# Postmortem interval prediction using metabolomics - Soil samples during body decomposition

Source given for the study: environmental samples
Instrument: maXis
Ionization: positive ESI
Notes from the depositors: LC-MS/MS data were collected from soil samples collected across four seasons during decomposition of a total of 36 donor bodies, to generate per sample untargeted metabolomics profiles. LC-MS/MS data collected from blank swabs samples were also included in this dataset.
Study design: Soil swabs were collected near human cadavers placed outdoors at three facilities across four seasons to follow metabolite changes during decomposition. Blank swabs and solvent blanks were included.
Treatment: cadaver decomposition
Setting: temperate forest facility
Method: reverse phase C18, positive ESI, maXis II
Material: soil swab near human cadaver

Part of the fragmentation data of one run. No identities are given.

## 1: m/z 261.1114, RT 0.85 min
214.0789 2
215.0649 1
219.0968 4
243.0811 4
244.0871 3
261.1087 100

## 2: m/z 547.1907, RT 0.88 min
191.0346 2
231.1010 2
233.0791 13
283.0147 5
336.9096 3
336.9467 2
337.0456 8
337.1054 100
338.1009 24
339.0691 3
339.1121 6
365.1389 2
493.2741 2
529.4801 2

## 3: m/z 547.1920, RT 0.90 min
163.0776 5
204.1676 2
233.0760 20
234.0772 5
334.0829 3
336.9898 2
337.0367 7
337.1062 100
337.7567 2
338.0661 4
338.1092 27
339.1142 7
364.9445 3
371.0554 2

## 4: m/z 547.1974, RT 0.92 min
160.9921 2
196.1055 2
233.0782 19
234.0886 2
275.0355 2
337.0134 3
337.1044 100
337.1836 3
338.0548 6
338.1106 20
339.0904 4
339.1176 3
363.2612 2
401.2390 2

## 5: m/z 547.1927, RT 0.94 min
176.9930 2
201.0267 2
233.0115 3
233.0787 12
234.0851 2
237.1158 2
249.0387 2
284.8547 2
298.2333 2
336.9619 2
337.1048 100
338.1052 23
339.1118 6
344.0277 2

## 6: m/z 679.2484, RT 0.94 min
94.9256 1
171.0014 2
243.1070 3
253.1451 2
337.0257 3
337.1011 50
338.1087 8
361.2632 2
365.0453 3
365.1356 100
366.0344 2
366.1363 21
386.1552 3
505.0865 2

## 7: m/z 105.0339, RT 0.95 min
104.9943 10
105.0064 11
105.0366 100
105.0712 23

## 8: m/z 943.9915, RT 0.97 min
181.8073 4
219.0580 5
328.7563 4
366.0860 6
399.0536 5
411.9058 5
599.0168 4
629.0427 7
630.3230 4
663.3148 5
678.9178 7
770.0562 7
879.8271 5
944.0020 100

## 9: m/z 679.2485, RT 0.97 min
243.0972 2
264.9940 2
336.2686 2
337.1050 39
338.1003 10
339.0413 2
343.1325 2
365.0441 7
365.1355 100
365.2192 2
366.0477 2
366.1375 21
368.8202 2
519.2717 2

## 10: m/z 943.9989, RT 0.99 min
299.9034 5
314.8760 6
342.8721 5
454.9229 5
480.4597 9
601.1234 7
627.0330 7
642.8480 5
647.9794 5
677.9594 9
808.1527 5
901.3337 4
901.9712 5
943.9871 100

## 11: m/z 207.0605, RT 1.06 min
105.0293 35
113.0950 12
167.0605 14
182.9743 10
207.0621 100

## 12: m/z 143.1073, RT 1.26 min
97.9650 15
108.4652 4
125.0969 45
143.1095 100

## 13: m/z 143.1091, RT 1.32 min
106.9477 100
125.0983 71
131.9759 89
138.1284 27
139.9915 68

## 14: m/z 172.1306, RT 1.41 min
127.0786 13
137.0618 15
144.0003 11
149.9852 12
154.1253 19
155.1043 12
161.9843 17
172.1317 100

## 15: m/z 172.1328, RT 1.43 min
110.1001 15
120.0349 12
139.9798 3
143.9995 14
148.9352 11
149.9687 17
150.0190 11
153.0531 5
154.0529 11
154.1185 6
155.1208 10
168.0315 11
172.1312 100

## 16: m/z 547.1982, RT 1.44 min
188.0454 2
233.0768 15
233.1161 2
234.0733 4
234.0920 4
282.9931 2
336.9253 2
337.1058 100
338.1125 38
339.1010 4
339.9875 2
385.2628 2
401.0218 2
407.0531 2

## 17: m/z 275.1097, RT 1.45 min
85.1051 14
125.0664 16
135.0808 15
151.0836 15
182.1676 17
217.0453 12
217.1064 23
239.0653 14
246.9618 16
248.0924 13
275.1093 100

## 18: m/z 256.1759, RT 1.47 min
89.0631 27
137.1008 18
139.0438 13
149.1365 18
157.0867 20
163.0780 23
172.1341 23
175.1560 20
179.0068 25
201.1643 19
235.1677 30
237.2311 45
239.0741 17
239.1476 100

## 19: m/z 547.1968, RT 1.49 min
163.0836 3
205.0633 3
233.0810 11
234.0791 5
264.1241 3
335.1606 4
336.8423 3
337.0161 5
337.1019 100
338.1111 22
339.1957 3
340.1074 4
366.1291 3
407.3271 3

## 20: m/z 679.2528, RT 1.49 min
244.0983 3
267.8905 2
336.9904 2
337.0233 3
337.0554 8
337.1049 47
338.1039 16
339.1182 2
364.9663 2
365.1370 100
366.0967 4
366.1391 17
367.1263 2
429.0853 2

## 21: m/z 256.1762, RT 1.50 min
125.1005 18
133.0761 16
165.0875 25
177.1016 15
195.1249 20
205.0388 20
215.1437 24
219.2221 22
237.2284 36
239.1078 16
239.1545 100
240.1498 17
246.0975 14

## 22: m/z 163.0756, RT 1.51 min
105.0362 99
106.0331 14
163.0781 100

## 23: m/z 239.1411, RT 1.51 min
99.0849 16
133.0844 47
163.0555 47
163.0762 100
177.1099 35
193.0796 23
223.1750 13

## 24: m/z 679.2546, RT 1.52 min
225.0573 2
297.2626 1
332.3607 2
336.9763 2
337.0131 1
337.1019 53
338.1028 16
365.0444 5
365.1360 100
366.0721 5
366.1445 19
367.1261 3
400.0879 1
401.0709 1

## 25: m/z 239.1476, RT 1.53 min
95.0901 13
105.0354 51
117.0938 14
133.0758 21
134.0959 9
163.0382 18
163.0710 76
164.0320 11
164.0755 22
177.0590 15
181.0530 17
217.0741 12
220.1031 16
239.1510 100

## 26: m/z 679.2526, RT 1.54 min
163.0564 1
243.1095 1
336.9828 1
337.1026 59
338.1078 6
345.0919 1
363.1245 1
365.1362 100
365.8560 1
366.1331 21
367.1288 3
427.0204 2
517.1224 1
525.7531 2

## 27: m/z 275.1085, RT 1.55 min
105.0258 9
107.0746 9
172.9424 10
215.0463 5
217.0823 11
217.1109 8
230.0982 12
243.0901 8
257.2047 11
258.1508 7
275.1075 100

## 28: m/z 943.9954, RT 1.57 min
233.0451 4
249.0440 4
405.2203 4
417.1077 5
432.8951 5
439.1353 6
582.9123 8
663.1296 5
663.3518 9
901.9382 4
901.9979 12
922.0551 5
922.9543 6
943.9949 100

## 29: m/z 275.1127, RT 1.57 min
160.9787 2
222.9381 9
273.1157 12
275.1137 100

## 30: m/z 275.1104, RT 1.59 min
169.0549 6
221.1444 16
231.0728 8
231.1029 3
253.1495 4
259.1152 11
275.1090 100

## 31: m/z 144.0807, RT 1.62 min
125.0977 22
144.0843 100

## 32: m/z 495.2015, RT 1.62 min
144.0680 11
182.0902 5
223.1219 8
225.0463 6
229.0737 9
234.0839 6
314.1110 7
325.9913 7
337.0560 18
337.1039 100
338.1110 23
355.2056 6
397.0699 6
449.2116 6

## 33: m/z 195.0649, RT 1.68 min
192.6113 100

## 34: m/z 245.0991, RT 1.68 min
99.0456 16
128.0807 23
178.9848 22
245.1007 100

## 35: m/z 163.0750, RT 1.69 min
105.0340 45
106.0390 24
163.0784 100

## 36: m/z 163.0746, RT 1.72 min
104.9921 67
105.0389 100
160.9130 25

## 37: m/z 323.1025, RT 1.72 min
93.0758 27
151.0241 26
207.0490 15
230.8521 21
233.0616 22
233.0875 19
235.0851 15
243.0336 19
251.0703 25
265.2552 16
277.0944 100
280.8396 16
321.1350 14
321.2308 14

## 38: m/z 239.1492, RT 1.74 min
89.0619 9
133.0435 5
133.0616 5
133.0850 29
134.0900 9
141.0502 3
151.0994 7
163.0770 20
177.1147 3
195.1095 3
195.1279 3
235.0437 4
236.0388 4
239.1478 100

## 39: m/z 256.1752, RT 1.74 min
109.0952 6
111.0833 7
133.0853 17
139.1186 6
143.1058 5
154.1287 5
163.0767 8
195.1293 7
237.1388 7
239.0788 6
239.1490 100
239.2359 9
240.1538 30
254.2421 6

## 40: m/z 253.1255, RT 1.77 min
89.0565 10
97.0648 23
111.0807 19
114.0702 22
120.0735 12
163.0805 17
211.0961 18
219.0169 18
237.2233 23
245.1011 5
248.9975 9
250.0434 12
253.1263 100

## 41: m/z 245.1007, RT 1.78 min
184.0796 21
208.0748 15
211.1014 30
218.0534 29
229.0524 26
243.0818 22
245.0969 100

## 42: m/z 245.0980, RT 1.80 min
105.0312 30
166.1220 21
195.0701 13
209.1102 11
211.0696 17
216.0196 18
245.0989 100

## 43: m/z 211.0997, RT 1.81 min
105.0266 21
105.0887 2
105.1140 3
149.0587 100
149.1349 2
150.0427 7
164.0847 7
205.0357 9
211.1001 34

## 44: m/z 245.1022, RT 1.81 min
124.0866 65
137.0652 39
139.0454 100
181.0518 76
207.0289 39
227.0189 73
229.1047 68

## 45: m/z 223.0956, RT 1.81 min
181.0503 24
195.0502 12
195.1221 27
204.0663 15
223.0992 100

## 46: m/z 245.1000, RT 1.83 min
89.9395 4
127.0222 35
145.1082 4
209.1222 14
221.0794 12
245.1026 100

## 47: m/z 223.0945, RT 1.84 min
163.0567 72
177.0847 70
181.0914 77
184.9990 53
195.1266 100
205.0721 80
207.1454 88
216.9715 83
217.0569 65

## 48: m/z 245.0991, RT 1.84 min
185.0841 15
187.0345 10
202.9739 8
219.0167 8
219.9804 4
221.0281 7
229.1648 9
245.1015 100

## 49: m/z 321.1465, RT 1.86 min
109.0881 70
165.0234 100
181.0306 80
215.0093 81
251.0939 81
298.1169 46
303.0701 56
303.2006 84
304.1296 57

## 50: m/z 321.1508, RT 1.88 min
145.0119 24
222.9859 10
261.0649 21
261.1098 34
267.1530 14
299.1194 24
303.1393 100
304.1367 52
311.0907 24
319.1750 25
319.2102 19

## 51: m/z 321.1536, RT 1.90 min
256.2848 3
284.2188 4
303.1376 46
303.2050 8
304.1396 10
305.2197 7
319.2330 3
321.1569 100

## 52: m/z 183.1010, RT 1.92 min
97.0668 23
97.9715 31
99.0448 25
101.0546 18
113.0463 28
113.0940 20
125.0595 32
157.9597 13
158.9914 20
159.9731 22
165.0566 19
165.0916 100
167.1062 14
177.9877 16

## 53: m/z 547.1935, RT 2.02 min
105.0058 2
133.9674 2
221.0524 2
233.0786 15
234.0750 4
243.0291 3
279.0695 2
327.1500 2
335.1603 2
337.1060 100
338.1042 17
339.1095 4
452.1636 2
475.1063 2

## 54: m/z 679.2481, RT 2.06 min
100.9252 2
209.0138 2
295.9677 2
337.0017 2
337.1088 45
338.1067 12
339.0474 2
365.0106 2
365.0450 4
365.1352 100
366.1391 21
367.1137 2
367.1434 3
677.3271 2

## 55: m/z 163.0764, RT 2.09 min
105.0313 38
106.0392 100
134.0862 52

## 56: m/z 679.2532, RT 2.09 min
107.0348 1
243.1042 2
264.1028 2
337.0307 2
337.1061 46
338.1098 5
339.0508 1
339.0963 2
343.0513 2
365.1377 100
366.0607 3
366.1398 30
367.1268 2
677.1885 2

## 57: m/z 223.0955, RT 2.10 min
111.1179 20
159.9729 23
202.0537 13
206.9825 17
223.0929 100

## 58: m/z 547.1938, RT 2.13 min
198.0965 2
227.1137 2
233.0818 15
233.1182 2
234.0853 3
235.0862 4
250.1147 2
321.0612 2
337.1025 100
338.0369 2
338.1082 18
339.1013 4
387.0818 2
479.1709 3

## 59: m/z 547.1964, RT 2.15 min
149.0474 2
200.0378 2
233.0458 2
233.0768 12
234.0733 2
249.0535 3
300.9995 2
337.1019 100
337.1967 2
338.1113 20
365.1240 2
373.1538 2
479.1818 2
480.1183 2

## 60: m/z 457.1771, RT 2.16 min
239.1635 7
255.1476 8
283.1095 8
284.0487 8
301.2156 8
352.2173 8
361.1602 11
367.0401 10
376.1594 11
393.2110 86
394.1643 10
394.2133 26
455.1765 18
457.1785 100

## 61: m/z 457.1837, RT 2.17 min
140.0754 3
143.0426 3
146.1657 3
221.1160 2
221.1621 3
264.1851 2
296.0640 3
305.1614 3
353.1974 3
393.2087 58
394.2121 10
395.2231 4
437.0266 2
457.1779 100

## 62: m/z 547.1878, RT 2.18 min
233.0120 4
233.0329 4
233.0830 17
234.0903 3
284.0348 2
329.2090 3
336.9916 2
337.1063 100
338.0146 3
338.1081 30
339.0972 4
353.0797 3
365.1597 2
509.1830 3

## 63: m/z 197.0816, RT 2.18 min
93.0345 9
100.0381 10
125.0655 22
151.0112 12
151.0431 40
174.9789 12
179.0658 19
179.0737 22
197.0780 100

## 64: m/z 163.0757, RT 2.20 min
105.0359 51
163.0755 100

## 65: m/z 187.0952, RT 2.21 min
123.0656 53
141.0772 40
151.0476 69
151.0708 77
169.0683 45
169.0912 100
172.9549 25
181.0244 23

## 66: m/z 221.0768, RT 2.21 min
166.9077 7
187.0601 16
209.0750 16
221.0744 100

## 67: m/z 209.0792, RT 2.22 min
105.0355 8
106.0634 1
123.0429 2
149.0542 10
163.0524 3
181.0515 4
181.0880 4
193.0855 2
194.0574 2
195.0498 4
209.0775 100

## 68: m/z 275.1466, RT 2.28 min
89.0332 78
169.0853 14
228.9629 100
234.0392 67
241.0863 81
257.1388 46
268.9271 22
273.0439 62

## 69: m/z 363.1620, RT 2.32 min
163.0728 1
164.0500 1
164.0695 1
182.0835 1
232.1445 1
259.1114 1
273.0272 1
305.1537 10
306.1133 1
306.1498 2
317.0633 1
329.0827 1
357.1850 1
363.1626 100

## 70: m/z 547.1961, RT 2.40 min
163.0640 2
231.0611 4
233.0552 4
233.0830 9
268.0848 2
335.1239 2
337.1065 100
338.1062 29
339.1171 5
365.1212 5
481.2615 34
482.2617 13
545.1375 6
545.2373 56

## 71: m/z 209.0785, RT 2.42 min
91.0593 4
105.0083 4
105.0343 5
111.1148 6
120.0790 5
139.0447 3
149.0620 15
163.0941 3
190.0572 6
190.0825 9
191.0750 3
191.1084 4
193.0622 2
209.0761 100

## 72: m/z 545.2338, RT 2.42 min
96.0174 5
96.0850 6
105.0235 6
233.0787 15
234.0788 5
283.0796 5
283.1124 6
321.0742 5
337.0247 6
337.0988 100
338.1090 10
481.2536 22
483.2889 5
545.2359 78

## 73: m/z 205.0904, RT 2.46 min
106.0848 19
143.1041 15
159.1048 27
169.1261 19
183.0762 25
189.0436 23
189.8243 7
190.9828 15
205.0902 100

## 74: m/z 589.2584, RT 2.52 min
207.1071 5
213.0671 5
251.0761 5
279.1063 6
337.1119 11
507.2686 5
525.1607 5
525.2907 44
526.2589 13
526.2963 17
527.2731 6
527.2969 6
553.0551 5
589.2537 100

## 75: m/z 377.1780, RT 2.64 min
116.0712 19
180.0401 15
187.0308 12
195.0795 14
195.1024 17
195.1220 14
241.1531 12
270.1232 17
273.0179 11
311.0667 11
359.1737 14
375.1069 18
375.1917 26
377.1762 100

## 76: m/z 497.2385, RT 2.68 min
137.0425 7
137.0694 5
213.1244 4
231.0499 4
249.1203 4
262.1739 4
267.1512 6
271.0904 5
337.0846 4
453.0597 4
495.1099 4
495.1457 8
495.2378 95
497.2400 100

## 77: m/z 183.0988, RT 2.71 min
107.0836 3
125.0592 1
131.9749 5
139.1130 3
140.9542 4
149.9364 2
159.9636 6
164.0746 5
164.1108 5
168.8553 1
177.9701 5
183.0990 100

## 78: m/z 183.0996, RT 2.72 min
97.9675 13
113.9619 13
119.0874 13
123.0439 20
137.0985 4
155.0652 9
158.9188 6
159.9747 14
165.0504 9
177.9712 10
183.1036 100

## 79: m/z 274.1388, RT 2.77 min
113.0896 43
119.0816 32
125.0907 100
141.0878 70
185.1238 58
195.0649 71
197.1144 52
203.1387 52
210.0544 44
215.1262 59
217.0752 46
221.1478 51
257.0371 34
270.0848 55

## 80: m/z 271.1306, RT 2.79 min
139.0800 31
142.0675 26
149.1082 37
159.1194 28
189.0367 28
207.0463 43
219.1612 26
233.0096 30
233.0749 34
241.1527 26
247.0015 30
251.0807 57
269.1566 33
271.1318 100

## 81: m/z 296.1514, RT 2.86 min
89.0480 7
97.0250 8
127.0857 8
137.1376 7
171.0744 7
196.0079 7
211.0632 10
233.1084 6
237.0636 11
277.1321 11
277.2096 9
279.1472 8
294.1377 12
296.1480 100

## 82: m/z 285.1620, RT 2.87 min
89.0620 93
97.0648 25
111.1210 29
133.0884 46
163.0978 26
177.1699 25
239.1429 31
247.1361 26
247.2423 26
248.1338 27
250.0507 30
253.2004 29
265.2570 100
283.1625 90

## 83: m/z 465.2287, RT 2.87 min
124.9787 2
132.0773 3
144.0784 3
161.8110 3
169.0023 3
294.0557 3
295.1100 4
298.0600 3
300.9589 3
303.0424 4
331.1828 3
437.2259 3
463.2405 3
465.2326 100

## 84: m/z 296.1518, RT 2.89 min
100.1064 68
105.0698 96
107.0583 73
123.1161 67
125.0971 71
127.1049 73
131.9888 89
135.0781 81
197.0186 91
209.1127 72
212.2053 68
255.2420 76
281.1485 68
288.0883 100

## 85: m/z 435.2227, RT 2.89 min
139.0952 4
149.0726 3
177.1194 3
181.0467 7
220.0629 3
233.0864 5
249.0802 3
249.1287 4
316.1123 3
317.0858 3
319.0943 3
416.2485 4
433.2051 5
435.2164 100

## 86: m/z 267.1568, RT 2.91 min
99.0442 1
131.0891 1
135.0849 1
151.1080 1
175.0712 1
185.1176 1
215.9779 1
219.0763 1
219.1039 1
249.1129 14
250.1222 2
265.1213 1
265.1484 2
267.1572 100

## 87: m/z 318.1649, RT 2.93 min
98.9984 2
105.0335 4
111.0388 3
137.0267 3
137.0584 2
149.0630 19
150.0648 6
188.1023 3
235.0628 2
251.0972 2
277.0576 2
285.0229 2
306.1713 2
318.1631 100

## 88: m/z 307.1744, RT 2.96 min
89.0615 100
123.0638 48
133.0914 89
164.0659 48
166.0915 52
176.1221 49
177.1164 66
178.1202 44
215.1332 44
229.1507 57
230.0205 72
288.1352 50
289.1072 43
305.1458 61

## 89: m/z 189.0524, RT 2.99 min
90.0502 25
97.0705 17
162.0576 30
171.0557 17
189.0489 100

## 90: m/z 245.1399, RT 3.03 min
109.1006 18
124.0832 14
125.0988 27
165.0981 12
169.1085 13
189.1171 30
209.0985 14
215.0020 12
217.1942 14
226.1638 17
226.1980 18
227.1331 19
228.1199 27
245.1427 100

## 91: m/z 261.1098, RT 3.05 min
116.0727 12
180.9577 7
181.7943 2
183.0937 5
206.2239 1
215.0944 4
227.0904 4
227.1227 3
243.1594 5
245.0703 3
245.1370 9
246.0638 3
261.1096 100
